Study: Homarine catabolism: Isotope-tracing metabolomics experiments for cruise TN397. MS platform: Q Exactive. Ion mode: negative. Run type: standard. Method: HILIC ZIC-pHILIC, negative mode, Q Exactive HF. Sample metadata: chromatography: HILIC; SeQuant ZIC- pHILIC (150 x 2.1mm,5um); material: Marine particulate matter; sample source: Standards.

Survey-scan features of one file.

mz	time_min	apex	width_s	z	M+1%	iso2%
197.0829	4.22	5.9e4	10	-	-	-
141.0006	4.22	5.9e4	25	-	-	-
97.0033	4.24	6.8e4	32	-	-	-
96.9838	4.24	6.4e4	23	-	-	-
61.0269	4.25	1.3e5	10	-	-	-
152.0380	4.25	1.2e5	23	-	-	-
256.2367	4.25	1.2e5	11	-	-	-
61.0085	4.25	1.0e5	36	-	-	-
123.0078	4.25	9.7e4	16	-	-	-
115.0052	4.25	7.6e4	9	-	-	-
128.0345	4.25	6.6e4	20	-	-	-
125.0711	4.27	8.9e4	42	-	-	-
135.9701	4.27	8.7e4	35	-	-	-
108.0445	4.27	5.9e4	23	-	-	-
83.0321	4.27	4.6e4	9	-	-	-
71.0127	4.30	8.2e4	38	-	-	-
141.0661	4.30	7.4e4	15	-	-	-
115.0139	4.30	6.6e4	11	-	-	-
88.0029	4.30	6.2e4	18	-	-	-
105.0322	4.30	4.4e4	15	-	-	-
154.9467	4.31	4.3e4	8	-	-	-
241.0847	4.34	4.4e4	12	-	-	-
179.0570	4.36	2.0e5	7	-	-	-
126.0664	4.36	9.5e4	16	-	-	-
164.0572	4.36	8.1e4	9	-	-	-
99.0553	4.36	7.9e4	5	-	-	-
242.1048	4.36	6.3e4	12	-	-	-
147.0557	4.36	6.1e4	9	-	-	-
178.0730	4.36	5.6e4	15	-	-	-
179.0933	4.36	5.6e4	23	-	-	-
85.0032	4.36	4.7e4	16	-	-	-
149.0349	4.36	4.3e4	7	-	-	-
125.0541	4.36	4.1e4	6	-	-	-
219.0886	4.36	4.0e4	6	-	-	-
84.0192	4.38	3.0e5	10	-	-	-
170.9963	4.38	8.7e4	45	-	-	-
148.0701	4.38	5.9e4	15	-	-	-
128.0092	4.38	5.6e4	8	-	-	-
139.0617	4.38	5.4e4	10	-	-	-
110.0713	4.38	5.3e4	8	-	-	-
83.0320	4.38	4.8e4	7	-	-	-
165.0412	4.38	4.3e4	13	-	-	-
162.0303	4.38	4.0e4	6	-	-	-
66.0166	4.39	7.9e4	14	-	-	-
116.0343	4.39	7.0e4	8	-	-	-
96.0318	4.39	5.6e4	8	-	-	-
124.0588	4.39	5.5e4	21	-	-	-
159.0305	4.39	5.2e4	10	-	-	-
182.0468	4.39	4.8e4	7	-	-	-
117.0197	4.41	1.4e5	17	-	-	-
103.0291	4.41	7.4e4	28	-	-	-
137.0541	4.42	7.0e4	39	-	-	-
134.0545	4.42	5.8e4	5	-	-	-
223.0739	4.42	5.8e4	10	-	-	-
185.0465	4.42	5.1e4	7	-	-	-
129.0449	4.42	4.6e4	11	-	-	-
141.0007	4.44	5.0e4	21	-	-	-
87.0440	4.45	3.7e5	249	-	-	-
320.0849	4.45	1.1e5	17	-	-	-
115.0053	4.45	5.2e4	14	-	-	-
82.0481	4.47	4.7e4	13	-	-	-
114.0551	4.48	7.3e4	8	-	-	-
61.0175	4.50	3.3e5	14	-	-	-
445.1111	4.50	6.3e4	6	-	-	-
108.9745	4.50	4.3e4	7	-	-	-
123.5333	4.50	4.1e4	12	-	-	-
93.0196	4.51	5.7e4	15	-	-	-
152.0822	4.51	5.2e4	11	-	-	-
109.9949	4.53	1.9e5	12	-	-	-
237.0896	4.53	7.2e4	45	-	-	-
219.0002	4.53	7.0e4	11	-	-	-
61.0368	4.55	8.7e4	7	-	-	-
81.9520	4.55	8.3e4	17	-	-	-
282.9621	4.58	7.2e4	23	-	-	-
117.0198	4.59	1.4e5	24	-	-	-
82.9598	4.59	6.3e4	17	-	-	-
224.0941	4.59	6.1e4	9	-	-	-
293.1765	4.59	5.1e4	10	-	-	-
240.9823	4.61	1.0e5	14	-	-	-
128.0093	4.61	4.9e4	5	-	-	-
131.0534	4.62	1.6e5	39	-	-	-
61.0269	4.62	1.2e5	18	-	-	-
131.0435	4.62	7.2e4	14	-	-	-
185.0462	4.62	5.9e4	8	-	-	-
158.0547	4.62	5.3e4	15	-	-	-
95.9791	4.64	3.2e5	75	-	-	-
61.0103	4.64	6.5e4	12	-	-	-
118.0037	4.64	4.8e4	7	-	-	-
88.0393	4.64	4.5e4	14	-	-	-
239.1133	4.64	4.0e4	11	-	-	-
133.0399	4.65	2.9e5	5	-	-	-
119.0241	4.65	2.8e5	5	-	-	-
152.0458	4.65	2.0e5	13	-	-	-
110.0431	4.65	1.9e5	32	-	-	-
166.0617	4.65	1.6e5	14	-	-	-
147.0304	4.65	1.5e5	5	-	-	-
191.0571	4.65	1.5e5	7	-	-	-
93.0196	4.65	1.3e5	7	-	-	-
205.0729	4.65	1.3e5	5	-	-	-
151.0506	4.65	1.2e5	26	-	-	-
193.0727	4.65	1.1e5	10	-	-	-
139.0617	4.65	1.1e5	8	-	-	-
143.0355	4.65	9.9e4	7	-	-	-
176.0460	4.65	9.7e4	4	-	-	-
110.0714	4.65	9.4e4	10	-	-	-
229.0846	4.65	9.4e4	8	-	-	-
218.1048	4.65	8.5e4	31	-	-	-
217.0844	4.65	8.5e4	7	-	-	-
211.0736	4.65	8.4e4	47	-	-	-
152.0822	4.65	8.4e4	6	-	-	-
159.0306	4.65	7.8e4	30	-	-	-
179.0935	4.65	7.7e4	7	-	-	-
180.0775	4.65	7.7e4	18	-	-	-
219.0886	4.65	7.3e4	6	-	-	-
172.0510	4.65	7.2e4	6	-	-	-
176.0935	4.65	7.0e4	13	-	-	-
132.0195	4.65	6.6e4	25	-	-	-
131.0605	4.65	6.4e4	13	-	-	-
164.0572	4.65	6.3e4	15	-	-	-
207.0885	4.65	6.1e4	6	-	-	-
223.0736	4.65	6.0e4	9	-	-	-
92.0131	4.65	6.0e4	8	-	-	-
112.0142	4.65	5.9e4	13	-	-	-
255.1002	4.65	5.7e4	16	-	-	-
95.9750	4.65	4.7e4	18	-	-	-
252.1008	4.65	4.7e4	7	-	-	-
61.1149	4.67	3.0e5	55	-	-	-
140.0457	4.67	1.5e5	9	-	-	-
117.0449	4.67	1.1e5	8	-	-	-
114.9353	4.67	7.9e4	60	-	-	-
108.0445	4.67	6.9e4	9	-	-	-
115.0139	4.67	5.0e4	15	-	-	-
106.0197	4.67	4.0e4	6	-	-	-
104.0244	4.68	1.8e5	9	-	-	-
119.0480	4.68	7.0e4	15	-	-	-
96.0193	4.68	7.0e4	13	-	-	-
122.0544	4.68	5.6e4	6	-	-	-
134.0544	4.68	5.4e4	16	-	-	-
112.9846	4.70	5.8e4	13	-	-	-
210.0594	4.70	5.0e4	12	-	-	-
114.0551	4.71	5.9e4	6	-	-	-
61.0367	4.73	7.1e4	18	-	-	-
239.1402	4.73	6.3e4	9	-	-	-
129.0550	4.73	4.3e4	8	-	-	-
97.0033	4.74	5.8e4	7	-	-	-
116.0344	4.74	5.3e4	10	-	-	-
80.9158	4.78	4.0e4	5	-	-	-
129.0297	4.79	5.7e4	31	-	-	-
80.0107	4.79	4.5e4	7	-	-	-
123.5795	4.81	4.4e4	11	-	-	-
241.0846	4.84	5.9e4	13	-	-	-
61.0270	4.85	1.2e5	20	-	-	-
61.0359	4.87	1.4e5	27	-	-	-
107.0604	4.87	6.2e4	15	-	-	-
380.7147	4.90	4.9e5	9	-	-	-
71.0128	4.90	5.9e4	10	-	-	-
316.7396	4.91	1.5e5	15	-	-	-
235.1214	4.91	8.2e4	57	-	-	-
318.7379	4.91	6.4e4	11	-	-	-
148.0702	4.91	5.9e4	26	-	-	-
648.2530	4.91	4.9e4	8	-	-	-
74.0236	4.94	4.5e5	55	-	-	-
137.0348	4.94	3.0e5	10	-	-	-
112.0506	4.94	1.8e5	6	-	-	-
147.0306	4.94	1.8e5	6	-	-	-
179.0571	4.94	1.7e5	5	-	-	-
164.0459	4.94	1.6e5	11	-	-	-
112.0395	4.94	1.6e5	6	-	-	-
126.0664	4.94	1.3e5	6	-	-	-
191.0572	4.94	1.2e5	5	-	-	-
72.9919	4.94	1.2e5	16	-	-	-
154.0616	4.94	1.2e5	9	-	-	-
164.0572	4.94	1.2e5	7	-	-	-
68.0243	4.94	1.2e5	31	-	-	-
205.0729	4.94	1.2e5	4	-	-	-
126.0301	4.94	1.2e5	6	-	-	-
218.1047	4.94	1.1e5	23	-	-	-
176.0937	4.94	1.0e5	9	-	-	-
229.0845	4.94	1.0e5	17	-	-	-
149.0542	4.94	9.3e4	18	-	-	-
178.0730	4.94	9.2e4	33	-	-	-
164.0653	4.94	8.9e4	14	-	-	-
82.9599	4.94	8.8e4	9	-	-	-
110.0714	4.94	8.4e4	31	-	-	-
96.0193	4.94	8.4e4	40	-	-	-
168.0772	4.94	8.2e4	11	-	-	-
223.0738	4.94	8.1e4	31	-	-	-
151.0699	4.94	8.0e4	32	-	-	-
215.0937	4.94	7.4e4	17	-	-	-
132.0194	4.94	7.3e4	16	-	-	-
187.0814	4.94	6.5e4	26	-	-	-
103.0291	4.94	6.4e4	12	-	-	-
171.1384	4.94	6.1e4	13	-	-	-
131.0435	4.94	6.0e4	19	-	-	-
127.0141	4.94	4.3e4	6	-	-	-
394.0024	4.97	1.6e5	13	-	-	-
85.0032	4.97	5.6e4	7	-	-	-
99.0190	4.99	4.4e5	30	-	-	-
76.0029	4.99	2.0e5	14	-	-	-
64.0055	4.99	5.9e4	6	-	-	-
116.0344	4.99	5.6e4	5	-	-	-
135.0498	5.00	3.0e5	29	-	-	-
329.0858	5.00	1.4e5	10	-	-	-
179.9968	5.00	5.1e4	11	-	-	-
61.0272	5.02	1.1e5	17	-	-	-
293.1764	5.02	6.0e4	53	-	-	-
129.0297	5.02	5.1e4	10	-	-	-
137.9397	5.04	1.4e5	119	-	-	-
63.9914	5.04	8.1e4	8	-	-	-
213.0739	5.04	7.0e4	4	-	-	-
141.0007	5.04	6.6e4	28	-	-	-
214.0797	5.04	5.8e4	9	-	-	-
266.0899	5.05	3.8e5	26	-	-	-
95.9791	5.05	3.4e5	36	-	-	-
209.9489	5.05	8.4e4	6	-	-	-
115.0391	5.05	6.2e4	40	-	-	-
283.2647	5.07	4.7e5	276	-	-	-
124.0588	5.07	7.4e4	23	-	-	-
126.0664	5.08	5.1e4	7	-	-	-
117.0198	5.10	1.3e5	5	-	-	-
135.0434	5.10	1.2e5	27	-	-	-
210.0593	5.11	8.3e4	19	-	-	-
129.0450	5.11	5.0e4	6	-	-	-
477.1783	5.13	4.7e4	17	-	-	-
214.0802	5.14	9.8e4	10	-	-	-
172.0705	5.14	6.8e4	23	-	-	-
141.0661	5.14	6.6e4	11	-	-	-
170.9963	5.14	6.0e4	11	-	-	-
61.0063	5.14	5.7e4	6	-	-	-
257.1162	5.14	4.3e4	12	-	-	-
176.0936	5.16	7.6e4	6	-	-	-
123.0303	5.16	6.7e4	20	-	-	-
129.0297	5.16	5.4e4	6	-	-	-
214.1097	5.16	4.5e4	17	-	-	-
112.9846	5.16	4.1e4	19	-	-	-
117.0196	5.17	1.3e5	7	-	-	-
187.9995	5.17	1.1e5	23	-	-	-
160.0703	5.17	5.6e4	25	-	-	-
159.0306	5.19	7.2e4	12	-	-	-
61.0098	5.19	6.8e4	27	-	-	-
168.0774	5.19	5.2e4	10	-	-	-
77.9685	5.21	6.1e4	7	-	-	-
151.0700	5.21	4.4e4	9	-	-	-
168.0216	5.22	1.1e5	13	-	-	-
433.1153	5.22	8.5e4	15	-	-	-
355.0260	5.22	5.3e4	11	-	-	-
168.0132	5.24	5.0e5	20	-	-	-
79.9562	5.24	1.2e5	29	-	-	-
148.0702	5.25	8.3e4	12	-	-	-
119.0479	5.25	8.2e4	22	-	-	-
333.0440	5.25	7.8e4	8	-	-	-
61.0266	5.25	7.8e4	14	-	-	-
119.0435	5.25	7.3e4	21	-	-	-
158.0546	5.25	6.7e4	12	-	-	-
187.0984	5.25	6.4e4	32	-	-	-
85.0032	5.25	6.4e4	8	-	-	-
164.0572	5.25	6.2e4	27	-	-	-
241.0846	5.25	6.2e4	11	-	-	-
160.0875	5.25	4.3e4	13	-	-	-
117.0197	5.27	1.4e5	14	-	-	-
129.0912	5.27	7.7e4	106	-	-	-
167.0169	5.27	7.0e4	19	-	-	-
142.0502	5.27	6.6e4	40	-	-	-
252.1007	5.27	4.9e4	13	-	-	-
128.0093	5.27	4.9e4	23	-	-	-
167.0206	5.28	4.9e5	20	-	-	-
98.9658	5.28	5.7e4	46	-	-	-
199.1701	5.28	5.4e4	4	-	-	-
179.0935	5.28	5.4e4	19	-	-	-
92.0260	5.30	6.3e4	5	-	-	-
123.5824	5.30	4.0e4	13	-	-	-
61.0052	5.31	9.8e4	8	-	-	-
135.9701	5.37	9.2e4	33	-	-	-
180.0775	5.37	4.6e4	9	-	-	-
123.0384	5.37	4.2e4	6	-	-	-
123.0667	5.39	2.6e5	23	-	-	-
146.0464	5.39	1.5e5	5	-	-	-
61.0028	5.39	1.5e5	15	-	-	-
84.0444	5.39	1.3e5	14	-	-	-
148.0702	5.39	7.7e4	25	-	-	-
187.0814	5.39	6.3e4	16	-	-	-
151.0699	5.39	6.2e4	4	-	-	-
239.1131	5.39	4.8e4	8	-	-	-
100.9982	5.39	4.6e4	7	-	-	-
227.0981	5.39	4.4e4	7	-	-	-
215.0936	5.39	3.9e4	8	-	-	-
217.0846	5.39	3.9e4	6	-	-	-
110.0431	5.40	1.8e5	26	-	-	-
158.0546	5.40	7.3e4	17	-	-	-
185.0463	5.40	5.2e4	8	-	-	-
221.1547	5.40	4.4e4	24	-	-	-
152.0822	5.42	8.0e4	51	-	-	-
78.9178	5.42	6.9e4	7	-	-	-
61.0268	5.43	1.1e5	32	-	-	-
116.9335	5.43	6.5e4	11	-	-	-
138.0188	5.43	5.1e4	17	-	-	-
119.0435	5.45	6.3e4	45	-	-	-
176.0460	5.45	5.4e4	40	-	-	-
205.0729	5.45	5.2e4	7	-	-	-
106.0197	5.45	4.2e4	8	-	-	-
238.1279	5.45	4.0e4	18	-	-	-
170.9963	5.49	6.4e4	17	-	-	-
91.0390	5.49	5.1e4	16	-	-	-
241.0846	5.49	4.5e4	5	-	-	-
125.0541	5.51	3.8e4	11	-	-	-
149.0350	5.54	4.0e4	6	-	-	-
255.1004	5.57	5.9e4	7	-	-	-
71.0127	5.59	5.4e4	15	-	-	-
112.0142	5.59	4.5e4	13	-	-	-
115.0059	5.60	8.3e4	5	-	-	-
135.0384	5.60	5.5e4	21	-	-	-
61.0277	5.60	4.8e4	5	-	-	-
178.0811	5.60	4.5e4	10	-	-	-
88.0393	5.60	4.4e4	9	-	-	-
207.0885	5.60	3.8e4	6	-	-	-
61.0094	5.65	5.4e4	20	-	-	-
93.0277	5.66	8.9e4	43	-	-	-
129.0297	5.66	6.9e4	62	-	-	-
154.9467	5.66	6.2e4	50	-	-	-
199.0622	5.68	7.0e4	24	-	-	-
96.0444	5.69	1.0e5	35	-	-	-
124.0588	5.69	8.7e4	32	-	-	-
153.0662	5.69	6.7e4	9	-	-	-
112.9846	5.69	6.0e4	11	-	-	-
175.0984	5.69	6.0e4	4	-	-	-
143.0818	5.69	3.9e4	4	-	-	-
239.1402	5.72	7.0e4	18	-	-	-
90.9702	5.72	5.6e4	47	-	-	-
73.0158	5.74	2.5e5	40	-	-	-
117.0197	5.74	2.0e5	11	-	-	-
213.0738	5.74	7.1e4	19	-	-	-
61.0366	5.74	5.4e4	20	-	-	-
96.0318	5.74	5.2e4	13	-	-	-
108.0274	5.74	4.9e4	7	-	-	-
65.9974	5.75	4.9e5	47	-	-	-
76.0029	5.75	2.4e5	12	-	-	-
107.0369	5.75	2.4e5	85	-	-	-
137.0460	5.75	1.3e5	30	-	-	-
119.0354	5.75	1.2e5	22	-	-	-
241.0846	5.75	8.8e4	29	-	-	-
115.0139	5.75	8.3e4	19	-	-	-
96.9838	5.75	8.2e4	38	-	-	-
168.0772	5.75	7.6e4	24	-	-	-
131.0606	5.75	7.5e4	30	-	-	-
148.0873	5.75	4.0e4	12	-	-	-
61.0175	5.77	3.2e5	8	-	-	-
121.0591	5.77	1.3e5	14	-	-	-
103.0291	5.77	8.2e4	42	-	-	-
252.1007	5.77	7.7e4	27	-	-	-
172.0511	5.77	7.5e4	37	-	-	-
129.0449	5.77	7.4e4	7	-	-	-
181.0515	5.77	6.6e4	8	-	-	-
105.9824	5.77	6.4e4	8	-	-	-
111.0383	5.77	5.5e4	10	-	-	-
174.0416	5.77	4.7e4	6	-	-	-
61.0047	5.78	1.3e5	5	-	-	-
100.0030	5.78	9.6e4	41	-	-	-
165.0411	5.78	5.1e4	17	-	-	-
134.0462	5.80	2.8e5	8	-	-	-
96.9764	5.80	2.4e5	206	-	-	-
66.0166	5.80	9.9e4	114	-	-	-
122.0544	5.80	7.7e4	56	-	-	-
174.0861	5.80	6.2e4	11	-	-	-
217.0843	5.80	5.8e4	28	-	-	-
92.0325	5.81	2.0e5	85	-	-	-
160.0874	5.81	5.8e4	22	-	-	-
227.0949	5.81	5.3e4	19	-	-	-
226.0848	5.81	5.1e4	13	-	-	-
123.5842	5.81	4.5e4	8	-	-	-
109.0034	5.81	4.0e4	18	-	-	-
61.0269	5.83	8.5e4	7	-	-	-
126.0664	5.83	7.5e4	12	-	-	-
197.0830	5.83	7.1e4	36	-	-	-
85.0032	5.84	6.9e4	23	-	-	-
64.0181	5.84	6.1e4	16	-	-	-
112.0587	5.84	5.4e4	11	-	-	-
153.0298	5.84	5.2e4	7	-	-	-
116.0343	5.86	8.6e4	33	-	-	-
96.0193	5.86	7.3e4	62	-	-	-
105.0322	5.86	5.4e4	10	-	-	-
82.0481	5.87	7.0e4	38	-	-	-
78.9657	5.87	5.7e4	10	-	-	-
117.0196	5.89	1.5e5	8	-	-	-
142.0502	5.89	1.1e5	42	-	-	-
151.0699	5.89	7.2e4	7	-	-	-
141.0007	5.89	6.8e4	19	-	-	-
111.0382	5.89	5.9e4	7	-	-	-
129.0449	5.89	5.5e4	5	-	-	-
95.9750	5.89	5.2e4	32	-	-	-
178.0810	5.89	4.4e4	18	-	-	-
116.9335	5.89	3.9e4	6	-	-	-
187.0814	5.90	6.4e4	23	-	-	-
149.0713	5.90	6.2e4	32	-	-	-
269.1157	5.90	4.2e4	9	-	-	-
215.0686	5.92	4.9e4	5	-	-	-
134.0715	5.94	5.0e5	44	-	-	-
135.0555	5.94	2.7e5	23	-	-	-
108.0386	5.94	2.5e5	31	-	-	-
94.0400	5.94	2.5e5	9	-	-	-
98.0349	5.94	2.2e5	30	-	-	-
